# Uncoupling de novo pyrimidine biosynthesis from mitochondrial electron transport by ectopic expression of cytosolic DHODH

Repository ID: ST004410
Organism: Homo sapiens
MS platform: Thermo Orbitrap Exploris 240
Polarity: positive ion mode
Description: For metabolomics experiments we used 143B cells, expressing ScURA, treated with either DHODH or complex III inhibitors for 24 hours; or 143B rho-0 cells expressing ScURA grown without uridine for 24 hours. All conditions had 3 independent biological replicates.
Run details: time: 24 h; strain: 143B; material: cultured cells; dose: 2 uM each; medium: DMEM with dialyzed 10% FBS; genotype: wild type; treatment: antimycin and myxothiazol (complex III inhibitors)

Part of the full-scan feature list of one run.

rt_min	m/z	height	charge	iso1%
7.11	181.038	2.1e6	-	-
7.11	716.061	1.3e6	-	-
7.14	287.044	3.0e6	-	-
7.14	552.060	2.3e6	-	-
7.14	707.076	2.3e6	-	-
7.14	554.057	1.9e6	-	-
7.14	721.055	1.4e6	-	-
7.16	713.067	2.1e7	-	-
7.16	711.070	1.8e7	1	10
7.16	715.064	1.7e7	-	-
7.16	310.113	1.5e7	1	13
7.16	338.050	9.7e6	-	-
7.16	709.073	9.3e6	1	9
7.16	340.047	8.1e6	-	-
7.16	177.043	7.7e6	-	-
7.16	179.040	7.5e6	-	-
7.16	274.092	7.4e6	1	12
7.16	292.103	5.8e6	1	14
7.16	446.054	3.0e6	1	43
7.16	181.037	2.5e6	-	-
7.16	553.059	2.2e6	-	-
7.16	445.055	1.5e6	-	-
7.17	120.065	2.5e7	-	-
7.17	717.061	9.8e6	1	8
7.17	336.053	5.0e6	-	-
7.17	444.057	2.5e6	-	-
7.19	342.044	3.4e6	-	-
7.19	551.062	1.6e6	-	-
7.20	74.060	1.1e7	-	-
7.20	104.107	2.4e6	-	-
7.20	332.095	2.2e6	-	-
7.20	714.064	2.0e6	-	-
7.20	198.097	2.0e6	-	-
7.25	120.065	1.9e8	1	0
7.25	102.055	2.5e7	1	5
7.25	74.060	2.2e7	1	3
7.25	121.069	8.4e6	1	13
7.25	258.117	5.2e6	1	15
7.25	64.527	3.5e6	-	-
7.25	203.053	2.7e6	-	-
7.26	104.107	7.2e6	1	3
7.26	184.073	4.0e6	-	-
7.26	414.102	2.1e6	-	-
7.28	258.110	1.6e9	1	9
7.28	336.088	5.2e6	-	-
7.28	234.077	3.6e6	-	-
7.28	309.129	2.9e6	1	18
7.28	125.000	2.4e6	-	-
7.28	170.058	2.1e6	-	-
7.28	446.159	1.5e6	1	21
7.28	64.527	1.5e6	-	-
7.29	132.077	2.9e7	-	-
7.29	296.066	3.1e6	-	-
7.31	280.092	3.8e7	1	10
7.31	515.213	9.0e6	1	18
7.31	537.195	8.5e6	1	20
7.31	526.198	1.4e6	2	45
7.33	90.055	2.6e7	-	-
7.33	171.113	2.1e6	-	-
7.33	190.107	1.4e6	1	11
7.34	258.119	5.8e6	-	-
7.36	132.077	4.8e7	1	5
7.36	104.071	3.2e6	-	-
7.36	251.124	2.0e6	1	13
7.36	194.102	1.4e6	-	-
7.37	90.055	3.6e7	1	3
7.37	84.044	2.1e6	-	-
7.37	126.022	1.4e6	-	-
7.39	100.076	2.5e6	-	-
7.39	132.102	2.1e6	-	-
7.39	171.113	2.1e6	-	-
7.40	101.071	2.1e6	-	-
7.42	129.066	1.1e7	1	5
7.42	169.058	2.5e6	1	9
7.43	84.044	8.4e6	-	-
7.43	148.073	1.9e6	-	-
7.45	130.050	7.7e7	1	6
7.45	666.133	1.8e6	1	26
7.47	84.044	8.1e6	-	-
7.51	330.073	3.9e6	-	-
7.51	615.175	1.8e6	-	-
7.54	148.073	4.3e6	1	6
7.54	147.072	3.9e6	-	-
7.54	147.071	1.5e6	-	-
7.56	358.164	1.4e6	1	14
7.57	147.076	6.8e8	1	5
7.57	130.050	1.7e8	1	6
7.57	84.044	1.7e7	-	-
7.59	169.058	2.2e6	-	-
7.59	293.146	1.4e6	1	18
7.61	130.050	1.8e8	1	6
7.61	148.080	3.8e7	1	2
7.61	101.071	7.5e6	1	4
7.61	148.073	4.7e6	1	6
7.64	84.044	1.7e7	1	4
7.64	147.081	4.1e6	-	-
7.65	664.117	1.2e7	1	24
7.65	132.102	8.7e6	1	7
7.65	133.061	2.4e6	-	-
7.67	184.073	9.7e7	-	-
